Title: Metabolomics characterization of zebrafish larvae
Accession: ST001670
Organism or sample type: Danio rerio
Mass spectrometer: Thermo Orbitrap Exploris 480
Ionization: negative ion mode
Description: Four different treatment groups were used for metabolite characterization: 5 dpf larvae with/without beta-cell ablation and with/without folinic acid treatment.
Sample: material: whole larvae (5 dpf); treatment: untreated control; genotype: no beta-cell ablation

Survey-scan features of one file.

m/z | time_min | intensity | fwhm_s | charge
232.925 | 2.02 | 3.3e5 | 4 | -
527.268 | 2.02 | 3.2e5 | 3 | -
344.154 | 2.02 | 3.2e5 | 5 | -
374.201 | 2.02 | 3.1e5 | 4 | -
336.201 | 2.02 | 3.0e5 | 8 | -
188.986 | 2.02 | 2.8e5 | 3 | -
313.239 | 2.02 | 2.7e5 | 3 | -
339.163 | 2.02 | 2.6e5 | 4 | -
295.122 | 2.02 | 2.6e5 | 4 | -
452.248 | 2.02 | 2.5e5 | 3 | -
378.102 | 2.02 | 2.5e5 | 3 | -
425.258 | 2.02 | 2.4e5 | 3 | -
354.204 | 2.02 | 2.3e5 | 2 | -
342.137 | 2.02 | 2.2e5 | 3 | -
360.127 | 2.02 | 2.2e5 | 3 | -
227.830 | 2.02 | 2.1e5 | 6 | -
283.137 | 2.02 | 2.1e5 | 3 | -
249.808 | 2.02 | 2.1e5 | 4 | -
379.155 | 2.02 | 2.1e5 | 4 | -
199.043 | 2.02 | 2.1e5 | 3 | -
204.973 | 2.02 | 2.0e5 | 3 | -
295.156 | 2.02 | 2.0e5 | 4 | -
314.143 | 2.02 | 1.9e5 | 3 | -
396.185 | 2.02 | 1.9e5 | 3 | -
269.140 | 2.02 | 1.9e5 | 3 | -
406.227 | 2.02 | 1.9e5 | 3 | -
214.010 | 2.02 | 1.9e5 | 2 | -
426.232 | 2.02 | 1.8e5 | 3 | -
420.280 | 2.02 | 1.7e5 | 4 | -
215.002 | 2.02 | 1.7e5 | 6 | -
427.031 | 2.02 | 1.7e5 | 4 | -
216.854 | 2.02 | 1.7e5 | 6 | -
402.232 | 2.02 | 1.7e5 | 3 | -
369.174 | 2.02 | 1.7e5 | 3 | -
193.091 | 2.02 | 1.6e5 | 2 | -
239.096 | 2.02 | 1.6e5 | 4 | -
418.263 | 2.02 | 1.6e5 | 6 | -
443.644 | 2.02 | 1.6e5 | 4 | -
297.138 | 2.02 | 1.6e5 | 3 | -
337.740 | 2.02 | 1.6e5 | 3 | -
490.297 | 2.02 | 1.5e5 | 7 | -
183.139 | 2.02 | 1.5e5 | 3 | -
218.963 | 2.02 | 1.5e5 | 6 | -
343.168 | 2.02 | 1.4e5 | 3 | -
243.160 | 2.02 | 1.4e5 | 5 | -
432.279 | 2.02 | 1.3e5 | 7 | -
580.268 | 2.02 | 1.3e5 | 4 | -
444.313 | 2.02 | 1.2e5 | 4 | -
346.112 | 2.02 | 1.2e5 | 5 | -
79.956 | 2.02 | 1.1e5 | 4 | -
224.836 | 2.02 | 1.0e5 | 6 | -
327.254 | 2.02 | 9.8e4 | 7 | -
160.893 | 2.02 | 9.8e4 | 11 | -
228.828 | 2.02 | 9.4e4 | 5 | -
384.185 | 2.02 | 9.2e4 | 4 | -
348.200 | 2.02 | 8.9e4 | 6 | -
287.150 | 2.02 | 7.7e4 | 3 | -
359.171 | 2.02 | 7.6e4 | 6 | -
223.134 | 2.02 | 7.3e4 | 4 | -
158.939 | 2.02 | 7.2e4 | 4 | -
300.127 | 2.03 | 6.6e5 | 3 | -
378.232 | 2.03 | 5.7e5 | 8 | -
325.166 | 2.03 | 5.4e5 | 6 | -
376.065 | 2.03 | 4.3e5 | 3 | -
426.196 | 2.03 | 3.6e5 | 3 | 1
590.389 | 2.03 | 1.3e5 | 4 | -
468.242 | 2.03 | 1.3e5 | 10 | -
832.607 | 2.03 | 1.3e5 | 4 | -
422.201 | 2.03 | 1.2e5 | 4 | -
375.563 | 2.03 | 1.0e5 | 6 | -
288.128 | 2.04 | 2.9e5 | 6 | -
102.010 | 2.04 | 2.6e5 | 81 | -
230.013 | 2.04 | 1.7e5 | 6 | -
312.091 | 2.04 | 1.3e5 | 6 | -
266.009 | 2.04 | 7.2e4 | 6 | -
416.175 | 2.05 | 1.5e5 | 6 | -
501.289 | 2.05 | 9.4e4 | 7 | -
209.008 | 2.05 | 8.4e4 | 6 | -
412.180 | 2.05 | 8.0e4 | 3 | -
299.186 | 2.05 | 6.7e4 | 8 | -
373.188 | 2.06 | 6.3e4 | 4 | -
349.939 | 2.08 | 1.2e5 | 4 | -
314.939 | 2.08 | 1.1e5 | 6 | -
500.105 | 2.08 | 6.2e4 | 5 | -
343.158 | 2.09 | 4.7e5 | 7 | -
273.186 | 2.09 | 2.9e5 | 6 | -
302.107 | 2.09 | 2.9e5 | 5 | 1
362.090 | 2.09 | 2.4e5 | 7 | -
255.033 | 2.09 | 2.2e5 | 6 | -
126.031 | 2.09 | 1.5e5 | 6 | -
271.101 | 2.09 | 1.3e5 | 5 | -
379.235 | 2.09 | 1.2e5 | 6 | -
288.055 | 2.09 | 8.3e4 | 5 | -
466.226 | 2.09 | 7.6e4 | 10 | -
216.011 | 2.09 | 6.0e4 | 4 | -
135.042 | 2.09 | 5.9e4 | 13 | -
343.086 | 2.10 | 3.3e5 | 6 | -
272.096 | 2.10 | 3.0e5 | 7 | -
361.588 | 2.10 | 1.3e5 | 5 | -
395.220 | 2.10 | 9.5e4 | 6 | -
137.024 | 2.11 | 5.3e5 | 6 | -
232.051 | 2.11 | 2.2e5 | 6 | -
232.547 | 2.11 | 7.3e4 | 3 | -
465.268 | 2.11 | 7.3e4 | 4 | -
234.158 | 2.12 | 6.8e4 | 6 | -
195.139 | 2.13 | 2.7e5 | 6 | 1
326.122 | 2.13 | 1.4e5 | 6 | -
464.105 | 2.13 | 1.2e5 | 5 | -
364.216 | 2.15 | 7.4e5 | 6 | 1
277.217 | 2.15 | 6.3e5 | 6 | -
344.153 | 2.15 | 6.3e5 | 6 | 1
346.169 | 2.15 | 5.9e5 | 6 | 1
172.958 | 2.15 | 4.9e5 | 3 | -
449.150 | 2.15 | 4.6e5 | 5 | -
224.541 | 2.15 | 4.5e5 | 4 | 2
311.259 | 2.15 | 4.3e5 | 6 | -
194.906 | 2.15 | 3.8e5 | 3 | -
254.221 | 2.15 | 3.7e5 | 8 | -
423.221 | 2.15 | 3.6e5 | 5 | -
145.051 | 2.15 | 3.5e5 | 3 | -
271.155 | 2.15 | 3.5e5 | 7 | -
315.233 | 2.15 | 3.5e5 | 3 | -
372.185 | 2.15 | 3.4e5 | 10 | -
329.143 | 2.15 | 3.2e5 | 6 | -
159.066 | 2.15 | 3.2e5 | 5 | -
527.268 | 2.15 | 3.1e5 | 3 | -
223.134 | 2.15 | 3.1e5 | 4 | -
360.185 | 2.15 | 3.0e5 | 3 | -
296.096 | 2.15 | 2.9e5 | 5 | -
256.028 | 2.15 | 2.9e5 | 4 | -
442.227 | 2.15 | 2.8e5 | 3 | -
269.140 | 2.15 | 2.7e5 | 8 | -
346.133 | 2.15 | 2.7e5 | 3 | -
236.078 | 2.15 | 2.5e5 | 5 | -
265.181 | 2.15 | 2.5e5 | 9 | -
239.202 | 2.15 | 2.4e5 | 7 | -
135.895 | 2.15 | 2.3e5 | 8 | -
239.108 | 2.15 | 2.3e5 | 5 | -
283.243 | 2.15 | 2.3e5 | 3 | -
459.296 | 2.15 | 2.3e5 | 8 | -
332.154 | 2.15 | 2.2e5 | 3 | -
243.197 | 2.15 | 2.1e5 | 4 | -
363.210 | 2.15 | 2.0e5 | 5 | -
797.560 | 2.15 | 2.0e5 | 8 | 1
275.202 | 2.15 | 2.0e5 | 3 | -
420.242 | 2.15 | 1.7e5 | 3 | -
294.081 | 2.15 | 1.6e5 | 6 | -
341.270 | 2.15 | 1.6e5 | 8 | -
446.258 | 2.15 | 1.6e5 | 6 | -
229.181 | 2.15 | 1.5e5 | 12 | -
127.001 | 2.15 | 1.5e5 | 9 | -
362.106 | 2.15 | 1.5e5 | 4 | -
223.570 | 2.15 | 1.5e5 | 5 | -
247.171 | 2.15 | 1.5e5 | 3 | -
368.131 | 2.15 | 1.4e5 | 6 | -
224.803 | 2.15 | 1.4e5 | 6 | -
474.216 | 2.15 | 1.4e5 | 6 | -
260.096 | 2.15 | 1.3e5 | 6 | -
284.096 | 2.15 | 1.3e5 | 4 | -
251.093 | 2.15 | 1.3e5 | 5 | -
226.801 | 2.15 | 1.3e5 | 6 | -
157.087 | 2.15 | 1.3e5 | 6 | -
370.239 | 2.15 | 1.2e5 | 6 | -
263.165 | 2.15 | 1.2e5 | 15 | -
81.809 | 2.15 | 1.2e5 | 4 | -
158.939 | 2.15 | 1.2e5 | 5 | -
126.031 | 2.15 | 1.2e5 | 4 | -
525.252 | 2.15 | 1.1e5 | 6 | -
470.222 | 2.15 | 1.1e5 | 4 | -
343.228 | 2.15 | 1.1e5 | 4 | -
236.060 | 2.15 | 1.1e5 | 2 | -
187.098 | 2.15 | 1.0e5 | 8 | -
244.969 | 2.15 | 1.0e5 | 3 | -
173.082 | 2.15 | 1.0e5 | 5 | -
473.312 | 2.15 | 1.0e5 | 6 | -
241.087 | 2.15 | 9.8e4 | 6 | -
157.123 | 2.15 | 9.1e4 | 6 | -
240.871 | 2.15 | 8.3e4 | 4 | -
270.081 | 2.15 | 8.1e4 | 9 | -
289.181 | 2.15 | 7.9e4 | 4 | -
643.089 | 2.15 | 7.4e4 | 11 | -
115.076 | 2.15 | 6.9e4 | 6 | -
114.934 | 2.15 | 6.7e4 | 7 | -
162.023 | 2.15 | 6.5e4 | 6 | -
244.986 | 2.15 | 6.4e4 | 8 | -
225.186 | 2.16 | 2.1e5 | 6 | -
228.993 | 2.16 | 7.9e4 | 4 | -
207.103 | 2.18 | 2.6e5 | 7 | -
271.933 | 2.18 | 2.2e5 | 6 | -
201.113 | 2.18 | 2.2e5 | 6 | -
174.982 | 2.18 | 6.8e4 | 8 | -
79.030 | 2.19 | 5.9e5 | 5 | -
104.025 | 2.19 | 4.1e5 | 97 | -
120.032 | 2.19 | 2.5e5 | 6 | -
192.017 | 2.19 | 1.8e5 | 6 | -
545.315 | 2.19 | 1.6e5 | 8 | -
154.471 | 2.19 | 1.5e5 | 7 | -
235.170 | 2.19 | 1.1e5 | 13 | -
258.153 | 2.19 | 9.8e4 | 8 | -
173.006 | 2.19 | 9.6e4 | 5 | -
